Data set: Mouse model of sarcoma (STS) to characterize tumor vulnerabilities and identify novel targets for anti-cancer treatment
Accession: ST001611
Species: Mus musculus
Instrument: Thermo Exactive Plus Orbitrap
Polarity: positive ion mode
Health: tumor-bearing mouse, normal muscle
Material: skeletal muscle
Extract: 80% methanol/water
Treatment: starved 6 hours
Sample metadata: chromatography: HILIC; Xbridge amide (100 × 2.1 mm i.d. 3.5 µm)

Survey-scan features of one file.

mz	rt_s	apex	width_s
137.046	121	7.1e4	17
111.067	121	5.7e4	16
300.305	122	9.2e4	18
178.112	122	2.8e4	13
398.306	123	4.8e5	11
441.789	123	3.1e5	12
270.280	123	2.6e5	12
544.370	123	2.0e5	11
351.308	123	1.7e5	22
334.275	123	1.7e5	11
300.308	123	1.6e5	17
300.276	123	1.4e5	17
265.253	123	1.1e5	13
599.573	123	9.4e4	16
563.552	123	9.1e4	8
300.313	123	5.7e4	14
528.338	123	5.1e4	14
90.055	123	4.4e4	34
380.352	123	4.3e4	7
279.170	123	4.1e4	22
581.562	123	4.0e4	5
213.171	123	3.9e4	10
356.220	123	3.7e4	7
399.347	123	3.1e4	39
314.306	125	2.8e5	13
117.102	125	2.4e5	20
181.026	125	2.0e5	19
485.359	125	1.5e5	21
357.301	125	1.4e5	14
159.113	125	1.3e5	22
296.295	125	1.2e5	12
106.065	125	6.8e4	22
331.285	125	6.6e4	12
132.102	125	6.6e4	41
72.045	125	6.5e4	6
374.327	125	4.5e4	10
313.274	125	4.5e4	11
498.804	125	4.1e4	13
191.082	125	3.6e4	14
118.123	125	3.5e4	35
264.673	125	3.3e4	15
150.027	125	3.0e4	37
236.092	125	2.7e4	15
143.118	126	3.7e5	20
627.604	126	8.8e4	15
146.118	126	6.9e4	34
284.207	126	4.6e4	22
209.139	126	3.6e4	12
114.055	126	3.2e4	19
245.132	126	3.2e4	7
268.176	126	2.9e4	7
247.242	126	2.9e4	8
296.145	126	2.8e4	28
302.125	126	2.7e4	23
128.107	127	1.4e5	23
215.139	127	6.2e4	22
240.072	127	5.5e4	23
327.201	127	4.4e4	15
341.317	127	4.2e4	13
124.043	127	3.3e4	14
271.075	127	3.2e4	23
201.135	127	3.1e4	12
223.070	127	2.6e4	5
176.038	128	1.3e5	38
151.123	128	1.0e5	19
253.165	128	8.9e4	22
145.097	128	8.5e4	16
242.100	128	4.7e4	17
132.984	128	4.3e4	17
133.968	128	3.5e4	6
184.097	128	3.5e4	20
154.980	128	3.5e4	8
234.134	128	3.4e4	24
142.087	128	3.1e4	19
130.086	128	2.8e4	32
167.107	128	2.1e4	11
202.108	129	6.9e4	23
182.030	129	3.4e4	20
139.123	129	3.3e4	23
170.118	129	2.1e4	6
243.685	131	1.1e5	26
152.983	131	3.3e4	18
247.094	131	1.9e4	29
300.202	132	4.2e5	15
283.176	132	3.5e5	13
344.228	132	2.0e5	23
328.348	132	1.5e5	12
371.327	132	8.3e4	18
261.131	132	7.5e4	12
328.289	132	6.9e4	13
328.388	132	5.1e4	10
677.458	132	4.2e4	15
133.086	132	4.0e4	13
89.060	132	3.9e4	23
560.401	132	3.8e4	12
305.157	132	3.4e4	8
653.620	132	3.2e4	7
177.113	132	2.5e4	10
195.123	133	2.4e5	16
256.176	133	1.4e5	16
243.183	134	3.4e5	26
82.079	134	1.2e5	13
375.311	134	1.1e5	18
450.369	134	9.7e4	6
677.617	134	9.7e4	9
131.082	134	6.6e4	13
151.097	134	5.9e4	19
82.330	134	3.8e4	11
509.229	134	3.2e4	21
774.661	134	2.8e4	9
82.205	134	1.9e4	5
139.050	135	2.0e5	32
369.348	135	1.8e5	13
611.609	135	1.1e5	7
311.295	135	1.0e5	10
447.301	135	7.3e4	12
426.337	135	6.3e4	10
689.656	135	5.6e4	9
539.385	135	5.0e4	12
407.400	135	4.7e4	9
329.351	135	4.3e4	12
463.376	135	3.7e4	10
388.227	135	2.4e4	24
72.848	135	2.2e4	5
121.040	137	2.5e5	22
190.054	137	7.1e4	27
123.052	137	5.7e4	21
328.278	137	5.0e4	7
328.359	137	4.9e4	15
637.625	137	4.3e4	9
151.006	137	2.3e4	11
283.149	137	2.0e4	10
85.100	137	2.0e4	9
470.433	138	4.5e4	11
298.311	139	2.4e5	11
366.277	139	7.0e4	18
337.329	139	5.0e4	12
351.912	139	2.6e4	5
435.168	139	2.4e4	5
342.337	140	9.5e4	10
496.379	140	9.5e4	11
628.196	140	7.5e4	12
399.359	140	6.3e4	20
351.233	140	4.8e4	12
104.992	140	4.5e4	10
451.390	140	4.4e4	12
351.735	140	3.8e4	11
433.380	140	3.6e4	11
693.489	140	3.3e4	16
484.379	140	3.0e4	11
369.300	140	2.4e4	10
355.369	140	2.1e4	7
292.193	142	3.6e5	5
389.254	142	2.5e5	10
292.444	142	2.5e5	5
256.851	142	1.2e5	5
263.685	142	9.7e4	5
135.003	142	6.8e4	7
150.977	142	2.4e4	7
193.132	143	2.9e5	21
359.316	143	1.3e5	9
249.191	143	1.1e5	6
362.306	143	9.5e4	11
285.204	143	8.9e4	21
329.230	143	6.7e4	21
272.688	143	6.5e4	9
215.126	143	6.5e4	20
299.315	143	4.7e4	11
345.204	143	4.3e4	23
273.168	143	4.2e4	23
341.306	143	4.1e4	9
173.079	143	3.0e4	17
665.656	143	2.6e4	6
874.786	143	2.5e4	6
156.042	143	2.5e4	14
343.210	143	2.4e4	22
809.491	143	2.2e4	18
182.049	143	2.1e4	21
307.248	143	2.0e4	20
338.051	144	4.1e5	17
403.342	144	3.4e5	7
340.048	144	3.2e5	18
86.097	144	3.1e5	26
583.378	144	3.0e5	12
711.071	144	2.9e5	18
336.054	144	2.1e5	17
104.107	144	1.9e5	25
179.064	144	1.7e5	10
198.043	144	1.4e5	31
709.074	144	1.4e5	18
342.045	144	1.3e5	17
177.044	144	1.3e5	18
179.041	144	1.2e5	18
285.047	144	1.0e5	18
386.342	144	9.7e4	14
391.054	144	9.6e4	18
393.051	144	8.5e4	18
385.332	144	7.5e4	7
500.396	144	7.5e4	9
287.045	144	6.7e4	17
